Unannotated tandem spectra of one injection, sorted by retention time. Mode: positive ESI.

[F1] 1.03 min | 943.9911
m/z | INTENSITY
--- | ---
395.4821 | 6
401.9611 | 8
451.4932 | 7
567.1125 | 7
620.6094 | 8
642.9416 | 8
664.1178 | 7
708.4038 | 6
747.7378 | 8
758.9087 | 7
814.8163 | 7
902.0155 | 11
904.0201 | 6
943.9980 | 100

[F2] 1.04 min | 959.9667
m/z | INTENSITY
--- | ---
203.0460 | 16
350.9400 | 16
403.4470 | 13
498.4998 | 13
574.8915 | 14
630.8881 | 12
652.9604 | 19
674.8921 | 13
677.9968 | 14
683.9415 | 12
719.8507 | 17
725.9580 | 12
806.0074 | 17
957.9926 | 100

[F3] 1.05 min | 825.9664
m/z | INTENSITY
--- | ---
242.0774 | 6
255.1144 | 6
288.0699 | 4
369.0003 | 6
396.9969 | 6
459.4491 | 6
469.9286 | 6
476.0267 | 4
693.9291 | 14
730.9702 | 5
822.0170 | 12
823.0332 | 6
824.0186 | 5
825.9641 | 100

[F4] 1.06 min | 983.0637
m/z | INTENSITY
--- | ---
479.1518 | 6
507.6062 | 11
629.1393 | 8
637.9152 | 7
652.4180 | 8
669.0082 | 8
749.0584 | 7
754.3991 | 7
770.0352 | 6
922.0050 | 100
923.0035 | 24
925.1483 | 6
943.9852 | 11
957.8001 | 8

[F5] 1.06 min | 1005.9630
m/z | INTENSITY
--- | ---
263.0936 | 13
299.1145 | 17
573.8820 | 12
601.3776 | 13
700.8809 | 16
706.4101 | 13
779.9249 | 21
791.9160 | 16
794.8654 | 15
801.6168 | 25
922.0201 | 43
943.9947 | 96
944.9945 | 16
1005.9629 | 100

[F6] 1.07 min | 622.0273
m/z | INTENSITY
--- | ---
261.0734 | 11
343.1490 | 8
347.0334 | 8
376.9865 | 9
389.0621 | 10
395.0098 | 7
413.9731 | 8
437.9226 | 7
455.9954 | 7
530.0291 | 8
540.0074 | 15
543.1265 | 7
551.1334 | 7
622.0326 | 100

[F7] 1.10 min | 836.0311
m/z | INTENSITY
--- | ---
307.9793 | 15
309.0921 | 14
361.8607 | 11
415.0400 | 13
553.9468 | 13
561.8595 | 15
574.0449 | 13
613.2098 | 16
675.9939 | 21
686.9451 | 12
703.1440 | 13
808.0013 | 100
809.0139 | 22
836.0419 | 93

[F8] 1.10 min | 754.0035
m/z | INTENSITY
--- | ---
323.9922 | 17
355.0688 | 17
413.2679 | 14
516.7252 | 16
524.6157 | 20
525.2349 | 14
559.5334 | 21
559.9250 | 16
571.1909 | 19
632.1101 | 15
711.9621 | 100
713.9601 | 38
714.9678 | 21
724.9886 | 14

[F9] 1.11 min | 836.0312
m/z | INTENSITY
--- | ---
186.1535 | 9
435.1043 | 11
499.0601 | 8
555.9273 | 8
626.5452 | 9
628.4501 | 6
672.2034 | 8
675.9738 | 9
722.4347 | 6
748.0040 | 6
807.9995 | 100
808.6736 | 7
808.9993 | 27
836.0273 | 68

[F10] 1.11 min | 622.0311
m/z | INTENSITY
--- | ---
196.9634 | 11
267.9543 | 8
304.0126 | 7
321.1636 | 10
338.2171 | 9
352.8671 | 8
393.9778 | 7
400.9368 | 10
413.0669 | 8
470.3661 | 8
477.9999 | 13
540.0015 | 12
577.0634 | 10
622.0262 | 100

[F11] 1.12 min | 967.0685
m/z | INTENSITY
--- | ---
313.2188 | 15
341.9897 | 17
353.0954 | 14
356.0555 | 17
591.8625 | 13
599.0494 | 13
630.9216 | 14
641.8998 | 15
662.9077 | 12
718.7085 | 14
756.8296 | 16
800.7944 | 13
922.0132 | 100
923.0341 | 33

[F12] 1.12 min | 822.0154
m/z | INTENSITY
--- | ---
244.0116 | 14
271.1203 | 12
347.0421 | 18
491.8095 | 14
524.4811 | 14
560.7031 | 18
600.0020 | 10
608.0154 | 25
640.9272 | 14
647.9132 | 10
675.8943 | 12
678.9803 | 12
817.3076 | 11
822.0182 | 100

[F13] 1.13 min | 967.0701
m/z | INTENSITY
--- | ---
237.0461 | 16
311.0523 | 14
382.9956 | 14
431.0544 | 23
433.4695 | 14
510.4865 | 15
560.1124 | 14
581.3516 | 17
644.7783 | 14
668.0801 | 14
670.9191 | 14
903.8484 | 13
922.0184 | 100
923.0194 | 17

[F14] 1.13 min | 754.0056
m/z | INTENSITY
--- | ---
187.0566 | 16
256.0629 | 17
339.2186 | 11
420.0180 | 21
423.0334 | 10
466.1052 | 13
484.7174 | 15
531.8382 | 10
533.0950 | 13
546.9720 | 20
579.9316 | 14
579.9637 | 21
711.9606 | 100
713.9583 | 40

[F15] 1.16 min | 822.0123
m/z | INTENSITY
--- | ---
292.0578 | 13
333.0750 | 12
358.8875 | 14
441.0139 | 10
471.9612 | 12
499.1250 | 12
523.8755 | 11
534.8603 | 14
535.9495 | 13
602.6653 | 10
694.0490 | 12
705.9260 | 12
714.8212 | 15
822.0174 | 100

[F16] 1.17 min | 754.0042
m/z | INTENSITY
--- | ---
312.9103 | 9
331.1159 | 11
339.0630 | 10
351.0817 | 9
359.0637 | 9
382.9292 | 12
440.4366 | 9
458.9374 | 11
575.0027 | 10
657.8120 | 13
711.8725 | 9
711.9568 | 100
713.9548 | 23
714.9550 | 11

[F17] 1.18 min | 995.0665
m/z | INTENSITY
--- | ---
208.1253 | 10
305.1543 | 9
519.9497 | 10
524.0852 | 9
533.5187 | 11
565.7396 | 8
651.0691 | 10
788.0773 | 9
830.9631 | 9
833.9976 | 8
835.9499 | 11
922.0068 | 100
923.0187 | 30
923.9879 | 9

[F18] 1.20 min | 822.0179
m/z | INTENSITY
--- | ---
249.1116 | 12
332.9050 | 10
396.8194 | 10
438.9840 | 10
517.9001 | 10
532.0596 | 11
562.9566 | 17
578.9549 | 9
633.1170 | 14
663.8270 | 9
703.2347 | 10
740.0957 | 10
815.9139 | 11
822.0120 | 100

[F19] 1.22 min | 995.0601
m/z | INTENSITY
--- | ---
345.9804 | 7
373.4622 | 7
421.8784 | 7
426.4933 | 11
573.0956 | 6
615.9539 | 7
692.9880 | 9
711.0144 | 9
731.9032 | 9
751.4759 | 7
922.0099 | 100
923.0187 | 23
927.4550 | 7
959.9597 | 6

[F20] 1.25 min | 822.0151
m/z | INTENSITY
--- | ---
322.9836 | 25
327.1859 | 21
345.0233 | 19
416.1852 | 21
579.4981 | 35
590.9828 | 21
597.9700 | 21
608.8979 | 20
610.0725 | 20
616.3619 | 22
643.4385 | 22
646.4496 | 20
653.1845 | 20
822.0181 | 100

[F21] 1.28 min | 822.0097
m/z | INTENSITY
--- | ---
209.1151 | 13
288.8114 | 11
327.1118 | 16
367.0070 | 11
376.0970 | 13
408.0083 | 18
414.7971 | 13
496.8976 | 19
522.7968 | 13
523.0360 | 10
604.0643 | 12
693.9507 | 15
707.1424 | 10
822.0200 | 100

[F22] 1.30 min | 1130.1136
m/z | INTENSITY
--- | ---
209.1147 | 26
226.0913 | 14
282.0951 | 16
336.1369 | 16
633.9401 | 18
737.4913 | 14
814.8660 | 15
831.5447 | 24
857.8741 | 13
922.0178 | 13
944.0117 | 100
944.9687 | 16
1085.9860 | 18
1128.0194 | 18

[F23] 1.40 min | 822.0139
m/z | INTENSITY
--- | ---
304.0164 | 10
311.0092 | 11
529.9203 | 11
544.9444 | 15
558.1039 | 15
561.0363 | 18
591.9988 | 14
644.7240 | 9
669.0932 | 13
678.0077 | 22
686.8665 | 10
713.9997 | 13
723.0011 | 12
822.0195 | 100

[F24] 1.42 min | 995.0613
m/z | INTENSITY
--- | ---
303.0487 | 8
449.1197 | 8
452.9742 | 9
467.1684 | 9
478.0044 | 12
535.1727 | 9
634.2075 | 8
701.2538 | 9
717.3360 | 9
731.0502 | 8
764.3644 | 10
922.0060 | 100
922.9942 | 19
993.3167 | 9

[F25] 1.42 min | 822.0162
m/z | INTENSITY
--- | ---
246.1224 | 18
254.1467 | 17
268.1361 | 15
361.1450 | 17
430.0629 | 14
482.9832 | 19
515.5403 | 24
526.9009 | 16
551.0768 | 13
555.5288 | 22
574.9712 | 14
576.6633 | 14
587.2236 | 16
822.0162 | 100

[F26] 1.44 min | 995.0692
m/z | INTENSITY
--- | ---
291.2324 | 10
358.0291 | 11
543.0473 | 10
546.5174 | 9
608.4210 | 9
614.9419 | 11
659.0513 | 8
671.1698 | 11
689.0234 | 8
732.9977 | 8
824.0331 | 8
885.8923 | 7
922.0041 | 100
923.0083 | 36

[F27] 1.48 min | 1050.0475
m/z | INTENSITY
--- | ---
283.1148 | 19
523.4650 | 19
695.8678 | 17
739.9724 | 19
811.9371 | 22
856.7904 | 17
863.0004 | 15
911.8358 | 18
922.0154 | 100
923.0002 | 20
1005.9625 | 18
1013.9394 | 20
1029.9331 | 23
1035.9716 | 14

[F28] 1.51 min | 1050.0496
m/z | INTENSITY
--- | ---
271.1097 | 19
275.0584 | 20
412.9763 | 21
426.0361 | 20
465.8477 | 18
473.5589 | 15
495.9218 | 17
739.3406 | 15
747.8073 | 22
875.7525 | 14
922.0048 | 100
923.0131 | 20
1005.9424 | 30
1007.0026 | 14

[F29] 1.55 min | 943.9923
m/z | INTENSITY
--- | ---
395.4813 | 9
426.9829 | 7
528.9911 | 9
533.2685 | 9
565.9617 | 8
586.4396 | 7
626.9542 | 8
701.1007 | 10
719.0540 | 7
757.1490 | 9
766.4487 | 8
774.4899 | 7
941.0112 | 7
943.9877 | 100

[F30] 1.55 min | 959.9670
m/z | INTENSITY
--- | ---
379.1807 | 13
421.0780 | 12
566.9009 | 12
567.7870 | 11
592.9478 | 12
606.8754 | 14
678.9858 | 10
698.0751 | 12
706.4390 | 13
714.5352 | 11
740.9756 | 11
794.9184 | 15
844.1221 | 13
957.9911 | 100

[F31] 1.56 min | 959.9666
m/z | INTENSITY
--- | ---
489.4948 | 16
583.4615 | 21
588.1533 | 14
612.7974 | 15
654.3823 | 15
655.9733 | 18
698.0358 | 15
698.8361 | 15
700.4703 | 17
749.7858 | 15
789.9747 | 19
902.0027 | 20
917.9722 | 16
957.9861 | 100

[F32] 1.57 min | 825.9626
m/z | INTENSITY
--- | ---
194.0906 | 5
446.9154 | 5
498.1683 | 5
528.9553 | 6
533.9424 | 6
565.9618 | 7
598.5598 | 5
603.0984 | 5
660.9017 | 6
695.9460 | 8
822.0150 | 6
823.0121 | 10
824.0239 | 5
825.9667 | 100

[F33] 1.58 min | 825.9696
m/z | INTENSITY
--- | ---
371.2670 | 5
448.0988 | 5
476.0369 | 4
478.8197 | 7
561.9293 | 6
579.1754 | 5
586.8326 | 5
613.0200 | 4
629.9656 | 5
646.0513 | 4
792.0474 | 5
820.1486 | 5
822.0045 | 10
825.9689 | 100

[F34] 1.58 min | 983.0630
m/z | INTENSITY
--- | ---
348.0170 | 9
384.4402 | 9
427.9336 | 9
439.0404 | 11
454.1683 | 8
542.8069 | 10
610.0203 | 9
632.8491 | 9
708.0652 | 9
710.9472 | 9
789.0264 | 11
790.4001 | 9
922.0113 | 100
923.0104 | 40

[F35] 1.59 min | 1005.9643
m/z | INTENSITY
--- | ---
321.1231 | 11
487.0525 | 9
612.0372 | 11
657.3081 | 9
661.9987 | 9
692.7979 | 8
693.9328 | 11
799.4918 | 9
921.4319 | 9
922.0248 | 22
943.9880 | 87
944.9889 | 26
945.1636 | 12
1005.9600 | 100

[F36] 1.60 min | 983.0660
m/z | INTENSITY
--- | ---
505.2358 | 17
581.9686 | 11
594.0897 | 14
615.2072 | 15
698.0522 | 12
704.4023 | 11
785.1480 | 19
789.9737 | 19
828.6063 | 12
922.0099 | 100
922.1523 | 11
922.2619 | 21
923.0010 | 35
943.9097 | 13

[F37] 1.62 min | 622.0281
m/z | INTENSITY
--- | ---
313.1248 | 9
349.9548 | 10
389.2856 | 9
391.9808 | 8
393.9772 | 11
409.0364 | 12
415.0824 | 8
432.9014 | 11
435.9806 | 8
479.9539 | 8
513.1151 | 8
540.0143 | 24
540.8495 | 14
622.0283 | 100

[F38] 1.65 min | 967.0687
m/z | INTENSITY
--- | ---
371.0169 | 15
445.0562 | 15
550.9871 | 19
599.1060 | 13
603.9495 | 18
616.7422 | 17
621.0449 | 15
702.0809 | 14
751.9297 | 13
807.8908 | 19
829.9516 | 14
922.0144 | 100
923.0051 | 31
923.0657 | 14

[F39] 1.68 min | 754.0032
m/z | INTENSITY
--- | ---
278.2076 | 19
341.0290 | 21
411.9446 | 14
426.9100 | 14
436.9792 | 13
491.0166 | 13
498.1304 | 16
516.9662 | 13
527.9701 | 17
624.1150 | 19
711.9598 | 100
712.0214 | 18
713.0099 | 20
713.9578 | 30

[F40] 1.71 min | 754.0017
m/z | INTENSITY
--- | ---
307.0934 | 8
358.8865 | 8
448.9287 | 14
454.8564 | 13
475.5490 | 9
476.8265 | 12
495.0363 | 10
500.9892 | 10
631.9247 | 11
677.1110 | 8
711.9550 | 100
712.9426 | 9
713.9532 | 17
714.9542 | 11

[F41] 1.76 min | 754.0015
m/z | INTENSITY
--- | ---
426.9753 | 14
428.1178 | 12
448.9469 | 11
498.7987 | 10
520.2054 | 15
522.9146 | 15
584.8595 | 12
593.1979 | 15
645.0083 | 13
673.1386 | 14
711.9673 | 100
712.9592 | 17
713.9431 | 34
714.9716 | 11

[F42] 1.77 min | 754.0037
m/z | INTENSITY
--- | ---
247.9790 | 15
322.0799 | 15
391.9783 | 10
478.8708 | 8
518.9931 | 9
520.0396 | 9
531.1144 | 12
537.9821 | 9
559.9183 | 9
581.9166 | 11
624.7330 | 9
711.9557 | 100
712.9459 | 14
713.9522 | 45

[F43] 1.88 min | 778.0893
m/z | INTENSITY
--- | ---
211.1455 | 10
336.0009 | 13
341.1516 | 12
367.1130 | 11
470.9197 | 10
581.0205 | 13
589.0646 | 15
613.4745 | 13
646.7913 | 10
651.1018 | 10
667.5963 | 10
693.9879 | 100
695.0125 | 16
733.9421 | 12

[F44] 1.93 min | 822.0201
m/z | INTENSITY
--- | ---
388.9979 | 54
442.8551 | 74
496.9658 | 100
564.9490 | 47
571.0796 | 46
585.8356 | 43
587.4675 | 99
599.8448 | 62
626.9136 | 51
640.0865 | 68
693.9409 | 54
716.8821 | 74
746.9268 | 47
772.1223 | 39

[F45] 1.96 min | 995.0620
m/z | INTENSITY
--- | ---
370.1210 | 7
446.4243 | 10
457.3976 | 16
647.2223 | 7
669.0042 | 9
679.9037 | 12
774.9758 | 10
852.2963 | 11
853.1573 | 7
900.0864 | 9
922.0085 | 100
923.0032 | 29
923.0835 | 7
992.8264 | 8

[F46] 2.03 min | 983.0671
m/z | INTENSITY
--- | ---
221.1159 | 9
321.1757 | 7
395.2953 | 7
414.9352 | 10
480.4819 | 7
492.5056 | 11
551.8473 | 8
580.9431 | 10
681.9706 | 7
769.9736 | 8
803.0417 | 7
922.0085 | 100
923.0246 | 36
943.9993 | 10

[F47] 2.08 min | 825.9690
m/z | INTENSITY
--- | ---
463.9457 | 6
523.0862 | 5
531.9845 | 6
567.0051 | 4
602.0535 | 4
627.9191 | 5
676.9462 | 4
677.2285 | 4
680.5431 | 4
694.9413 | 4
703.4370 | 4
756.9276 | 5
822.0233 | 10
825.9690 | 100

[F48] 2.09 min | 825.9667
m/z | INTENSITY
--- | ---
440.7002 | 5
449.1546 | 5
486.0808 | 5
495.0097 | 5
532.7963 | 5
541.1699 | 6
549.0765 | 5
553.4426 | 5
574.8750 | 5
581.2323 | 4
589.9849 | 6
676.1456 | 5
822.0137 | 12
825.9689 | 100

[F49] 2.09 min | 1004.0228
m/z | INTENSITY
--- | ---
404.1716 | 11
424.4773 | 11
562.1016 | 13
579.0349 | 11
612.5038 | 23
636.1475 | 11
684.9683 | 14
795.3239 | 19
815.5944 | 14
864.2775 | 14
900.4667 | 12
922.0085 | 22
943.9897 | 100
944.9949 | 86

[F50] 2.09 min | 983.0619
m/z | INTENSITY
--- | ---
334.1229 | 11
335.1560 | 9
384.9538 | 12
586.9708 | 13
594.9378 | 10
643.0168 | 11
725.1513 | 9
786.4902 | 10
839.7932 | 12
842.0434 | 11
854.8726 | 11
922.0076 | 100
923.0175 | 39
943.9797 | 16

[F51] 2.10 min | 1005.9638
m/z | INTENSITY
--- | ---
215.9993 | 8
301.1714 | 7
393.1620 | 9
464.0959 | 9
482.5217 | 7
543.4982 | 9
547.5038 | 9
697.9938 | 8
865.9996 | 7
887.8623 | 8
921.9950 | 12
943.9827 | 68
944.9860 | 12
1005.9637 | 100

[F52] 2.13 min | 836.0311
m/z | INTENSITY
--- | ---
255.0977 | 14
314.1336 | 17
359.0310 | 14
361.0162 | 18
440.5349 | 12
496.9811 | 12
547.0953 | 13
621.0676 | 14
646.1016 | 15
688.8549 | 12
803.0056 | 12
808.0023 | 100
808.9982 | 37
836.0378 | 75

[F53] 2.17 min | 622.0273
m/z | INTENSITY
--- | ---
243.1175 | 5
289.9484 | 5
329.9703 | 7
388.0801 | 5
391.9665 | 6
415.1004 | 5
417.0256 | 5
428.0239 | 6
496.0243 | 8
537.2032 | 6
540.0137 | 10
571.7818 | 5
619.2341 | 5
622.0229 | 100

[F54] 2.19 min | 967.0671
m/z | INTENSITY
--- | ---
219.0573 | 17
408.0970 | 9
420.0268 | 15
624.9684 | 9
637.9185 | 12
650.7313 | 15
651.0097 | 10
651.1082 | 8
675.5139 | 13
683.5281 | 15
852.9568 | 13
922.0089 | 100
923.0266 | 25
940.9819 | 11

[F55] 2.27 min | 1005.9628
m/z | INTENSITY
--- | ---
301.0329 | 14
472.9048 | 15
482.1117 | 15
489.9051 | 13
517.0037 | 14
625.8787 | 15
677.6313 | 13
704.0346 | 18
706.0159 | 15
767.9534 | 15
922.0170 | 37
943.9897 | 87
944.9966 | 15
1005.9727 | 100

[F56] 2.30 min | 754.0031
m/z | INTENSITY
--- | ---
190.8532 | 13
227.1272 | 16
270.9485 | 15
302.9287 | 18
363.1476 | 15
375.9127 | 13
433.9387 | 14
616.9774 | 13
696.1074 | 13
711.9674 | 100
712.0369 | 14
712.9694 | 23
713.9486 | 41
714.9617 | 30

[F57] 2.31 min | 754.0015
m/z | INTENSITY
--- | ---
405.0329 | 9
477.0579 | 12
516.8256 | 11
560.0449 | 12
584.8356 | 11
600.7438 | 8
672.1187 | 9
709.0800 | 12
711.9549 | 100
712.0405 | 9
712.9752 | 21
713.9608 | 18
714.9130 | 10
714.9527 | 24

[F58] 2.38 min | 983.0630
m/z | INTENSITY
--- | ---
269.1323 | 11
443.0376 | 13
446.0497 | 17
495.2491 | 9
552.9869 | 10
658.5658 | 10
707.8862 | 10
832.9099 | 9
834.0980 | 10
850.9238 | 9
920.5718 | 10
922.0075 | 100
923.0297 | 25
943.9738 | 19

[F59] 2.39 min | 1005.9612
m/z | INTENSITY
--- | ---
279.0886 | 30
301.0723 | 27
506.5856 | 23
653.0219 | 19
717.0436 | 17
747.1360 | 19
758.5216 | 18
765.1234 | 29
810.9901 | 23
838.1169 | 23
922.0202 | 55
923.0405 | 19
940.9839 | 23
943.9860 | 100

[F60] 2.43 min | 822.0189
m/z | INTENSITY
--- | ---
256.1197 | 14
292.0464 | 14
330.9143 | 11
344.0491 | 11
467.9306 | 12
505.7603 | 13
506.0207 | 14
556.5339 | 16
560.0747 | 12
581.9921 | 18
632.9487 | 13
670.2051 | 12
711.9876 | 14
822.0185 | 100

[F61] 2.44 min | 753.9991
m/z | INTENSITY
--- | ---
251.0008 | 13
309.9561 | 12
334.1567 | 13
352.9911 | 14
394.9592 | 13
409.9812 | 11
451.0444 | 12
489.0093 | 18
555.5050 | 12
557.1069 | 12
562.0498 | 19
570.0300 | 11
603.2567 | 13
711.9579 | 100

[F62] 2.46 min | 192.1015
m/z | INTENSITY
--- | ---
190.0629 | 3
192.0999 | 100

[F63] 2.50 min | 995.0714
m/z | INTENSITY
--- | ---
298.0097 | 16
459.5149 | 14
490.4807 | 11
533.0874 | 12
633.9744 | 12
691.6578 | 11
702.2313 | 16
748.9439 | 11
765.4981 | 14
831.1157 | 12
898.1555 | 11
905.2651 | 16
922.0065 | 100
923.0084 | 21

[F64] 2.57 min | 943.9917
m/z | INTENSITY
--- | ---
404.4935 | 14
412.9534 | 20
424.4808 | 18
425.0119 | 13
442.4884 | 14
477.0837 | 13
480.4788 | 20
480.9824 | 29
548.9197 | 18
569.1614 | 13
624.5975 | 22
704.5543 | 15
840.0799 | 17
943.9902 | 100

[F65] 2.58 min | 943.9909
m/z | INTENSITY
--- | ---
301.0733 | 16
417.9710 | 13
489.5013 | 13
590.1221 | 13
625.0992 | 11
644.8406 | 12
649.5576 | 13
661.1289 | 16
702.9627 | 14
780.1202 | 13
814.2293 | 13
835.2825 | 12
922.0067 | 14
943.9879 | 100

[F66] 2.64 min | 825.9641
m/z | INTENSITY
--- | ---
277.0805 | 6
347.1131 | 8
400.0671 | 7
457.0803 | 5
484.0724 | 6
499.1779 | 7
509.1799 | 6
526.0573 | 6
628.9706 | 6
641.1016 | 6
644.1035 | 6
822.0133 | 9
823.0115 | 7
825.9722 | 100

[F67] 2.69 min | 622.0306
m/z | INTENSITY
--- | ---
204.0617 | 13
336.0272 | 12
351.9534 | 12
367.1135 | 13
417.2148 | 19
420.1548 | 16
423.1104 | 13
435.0683 | 14
475.9902 | 17
528.1562 | 12
535.0570 | 13
540.0065 | 14
540.9971 | 12
622.0259 | 100

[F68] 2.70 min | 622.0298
m/z | INTENSITY
--- | ---
187.0198 | 17
301.1202 | 18
310.0699 | 19
331.9609 | 20
346.0283 | 23
367.0666 | 27
373.2150 | 16
387.0315 | 19
472.2070 | 16
490.9549 | 16
540.0011 | 34
557.9977 | 21
578.2346 | 17
622.0350 | 100

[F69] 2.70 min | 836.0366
m/z | INTENSITY
--- | ---
273.0875 | 14
377.6559 | 16
478.0789 | 19
496.1423 | 13
507.6520 | 16
511.5667 | 16
512.0204 | 13
584.1399 | 17
631.6281 | 22
637.0165 | 19
776.2729 | 13
808.0017 | 81
809.0168 | 30
836.0289 | 100

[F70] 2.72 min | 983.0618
m/z | INTENSITY
--- | ---
217.0102 | 19
309.1370 | 16
389.4805 | 13
421.0536 | 13
503.1017 | 12
536.1126 | 12
653.5355 | 12
697.4048 | 12
739.9362 | 13
778.5231 | 12
807.9537 | 12
890.5048 | 13
922.0096 | 100
922.9988 | 23

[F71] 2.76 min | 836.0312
m/z | INTENSITY
--- | ---
308.9637 | 19
351.0435 | 15
410.0384 | 15
439.1028 | 20
495.5826 | 21
499.7665 | 17
548.5795 | 16
550.0236 | 15
598.6134 | 18
682.0208 | 19
739.0781 | 15
807.9936 | 100
809.0044 | 29
836.0286 | 82

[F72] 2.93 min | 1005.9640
m/z | INTENSITY
--- | ---
573.1354 | 21
577.6583 | 19
579.2464 | 17
591.0480 | 17
594.1151 | 24
657.7666 | 17
689.1290 | 17
720.2264 | 17
763.0270 | 18
767.1046 | 16
854.1394 | 17
887.0048 | 17
922.0000 | 33
1005.9649 | 100

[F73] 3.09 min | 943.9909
m/z | INTENSITY
--- | ---
368.4549 | 26
368.9763 | 23
409.2248 | 20
420.0501 | 18
429.1403 | 19
533.3775 | 27
566.1738 | 19
651.0475 | 20
673.1325 | 19
720.5624 | 21
723.6743 | 21
738.4748 | 18
767.2061 | 21
943.9890 | 100

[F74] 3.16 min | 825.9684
m/z | INTENSITY
--- | ---
271.0939 | 7
331.0431 | 6
340.1713 | 8
420.2318 | 7
429.0676 | 6
495.9266 | 9
515.0922 | 7
554.0656 | 7
562.5360 | 6
578.6600 | 8
822.0108 | 11
822.2194 | 7
823.0259 | 7
825.9679 | 100

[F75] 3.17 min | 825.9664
m/z | INTENSITY
--- | ---
251.0515 | 9
256.8909 | 10
306.0514 | 9
342.9623 | 9
349.1083 | 9
380.0630 | 9
467.0621 | 8
471.1674 | 8
609.6061 | 10
657.1624 | 11
715.1816 | 9
770.7864 | 10
822.0090 | 18
825.9699 | 100

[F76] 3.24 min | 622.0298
m/z | INTENSITY
--- | ---
176.0778 | 12
186.9567 | 10
197.1124 | 10
252.9232 | 9
279.1750 | 10
298.0272 | 17
317.0718 | 18
318.1122 | 10
360.1066 | 12
405.0222 | 10
424.4687 | 11
429.1417 | 12
494.1028 | 11
622.0319 | 100

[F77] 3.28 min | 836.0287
m/z | INTENSITY
--- | ---
426.5249 | 17
439.0820 | 15
445.1377 | 15
492.2020 | 14
534.1291 | 17
543.5861 | 19
547.3419 | 16
635.9651 | 17
649.9750 | 18
691.1693 | 17
794.6582 | 20
807.9959 | 100
809.0071 | 32
836.0378 | 32

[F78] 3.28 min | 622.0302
m/z | INTENSITY
--- | ---
300.1041 | 14
327.1252 | 20
329.9509 | 16
358.9975 | 14
393.9802 | 14
395.9723 | 14
443.2544 | 23
447.1180 | 14
456.0690 | 17
464.8276 | 14
536.0825 | 16
540.9917 | 14
558.0064 | 14
622.0284 | 100

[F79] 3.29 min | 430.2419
m/z | INTENSITY
--- | ---
183.0764 | 14
216.1225 | 100
217.1279 | 15
229.0711 | 17
243.1355 | 20
262.0771 | 13
279.0923 | 14
282.0691 | 15
296.0952 | 14
302.2043 | 13
316.9839 | 14
353.1176 | 13
364.0862 | 13
389.0724 | 12

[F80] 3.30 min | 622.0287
m/z | INTENSITY
--- | ---
213.1199 | 17
269.1945 | 17
282.0755 | 22
287.0589 | 19
381.0416 | 16
455.9877 | 16
458.2284 | 18
477.9839 | 22
480.1325 | 17
487.1319 | 18
528.1139 | 16
540.0052 | 42
577.5193 | 15
622.0276 | 100

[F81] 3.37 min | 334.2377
m/z | INTENSITY
--- | ---
174.1264 | 22
175.0802 | 21
198.0656 | 20
199.1052 | 26
204.1371 | 18
259.1682 | 19
260.1590 | 24
263.1631 | 18
270.2003 | 23
273.1656 | 22
284.1960 | 24
302.2079 | 100
303.2140 | 29
316.2382 | 29

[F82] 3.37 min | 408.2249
m/z | INTENSITY
--- | ---
175.1447 | 15
213.1222 | 11
233.1239 | 13
244.1542 | 16
245.1473 | 14
251.0281 | 10
265.0049 | 13
276.1794 | 100
277.1192 | 10
277.1852 | 22
331.0932 | 16
356.0380 | 11
377.2377 | 11
406.1892 | 14

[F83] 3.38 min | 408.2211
m/z | INTENSITY
--- | ---
177.0283 | 11
187.0920 | 14
219.0269 | 14
231.0191 | 11
237.0638 | 12
244.1575 | 11
249.1066 | 13
254.1304 | 10
259.0934 | 15
276.1822 | 100
277.1867 | 14
315.0749 | 13
326.1383 | 13
357.2250 | 12

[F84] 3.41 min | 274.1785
m/z | INTENSITY
--- | ---
171.1142 | 5
172.1161 | 10
172.1465 | 6
177.0855 | 4
198.1288 | 6
228.1644 | 4
255.1042 | 5
257.0388 | 4
259.1569 | 7
260.1540 | 3
272.1638 | 5
274.1789 | 100

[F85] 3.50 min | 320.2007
m/z | INTENSITY
--- | ---
179.1179 | 11
183.1053 | 10
220.0332 | 10
220.1005 | 9
227.0530 | 9
245.1318 | 9
261.0575 | 13
298.9497 | 10
300.1954 | 100
301.1947 | 69
302.2044 | 13
304.1913 | 10
318.2047 | 51
318.2454 | 9

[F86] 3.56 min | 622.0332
m/z | INTENSITY
--- | ---
235.0537 | 19
269.0594 | 21
339.0891 | 17
339.1877 | 16
361.1558 | 18
377.6941 | 17
460.4235 | 17
470.1104 | 17
531.1899 | 18
540.0005 | 20
608.6989 | 17
619.2618 | 19
620.2874 | 16
622.0310 | 100

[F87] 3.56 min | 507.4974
m/z | INTENSITY
--- | ---
268.1719 | 20
280.0556 | 22
286.1271 | 20
290.0909 | 25
291.0831 | 21
329.9818 | 21
330.2068 | 18
347.0797 | 100
359.0269 | 19
363.2039 | 18
391.1085 | 19
395.9812 | 25
472.2156 | 20
504.2905 | 26

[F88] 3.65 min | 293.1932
m/z | INTENSITY
--- | ---
163.0040 | 21
194.0817 | 24
202.1095 | 24
203.2361 | 27
208.1155 | 24
212.0927 | 27
230.1095 | 100
231.1091 | 31
243.1083 | 25
248.1155 | 52
248.1587 | 16
250.1458 | 16
257.1159 | 20
258.1147 | 34

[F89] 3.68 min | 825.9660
m/z | INTENSITY
--- | ---
275.0169 | 18
417.7258 | 11
447.6993 | 13
481.1826 | 14
495.6568 | 14
599.0627 | 12
614.1763 | 10
632.6738 | 15
732.3105 | 10
784.4415 | 11
822.0228 | 19
823.3265 | 11
824.2821 | 12
825.9692 | 100

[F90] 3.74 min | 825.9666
m/z | INTENSITY
--- | ---
267.1555 | 13
346.1214 | 13
383.2189 | 12
397.1477 | 13
432.1785 | 14
465.1479 | 12
569.1460 | 12
610.3094 | 16
644.1402 | 20
655.1722 | 11
807.2362 | 14
822.0157 | 43
824.3480 | 12
825.9622 | 100

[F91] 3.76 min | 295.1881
m/z | INTENSITY
--- | ---
180.1501 | 12
185.1356 | 16
187.1148 | 11
201.0523 | 10
216.1207 | 16
219.0818 | 10
224.0869 | 14
227.1431 | 9
234.0756 | 12
234.1081 | 12
245.0701 | 12
245.1839 | 12
263.1322 | 13
295.1877 | 100

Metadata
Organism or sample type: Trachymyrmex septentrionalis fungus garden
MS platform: maXis
Run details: material: fungus garden; extract: dichloromethane/methanol; method: C18 reversed phase, ESI, maXis Q-TOF
Data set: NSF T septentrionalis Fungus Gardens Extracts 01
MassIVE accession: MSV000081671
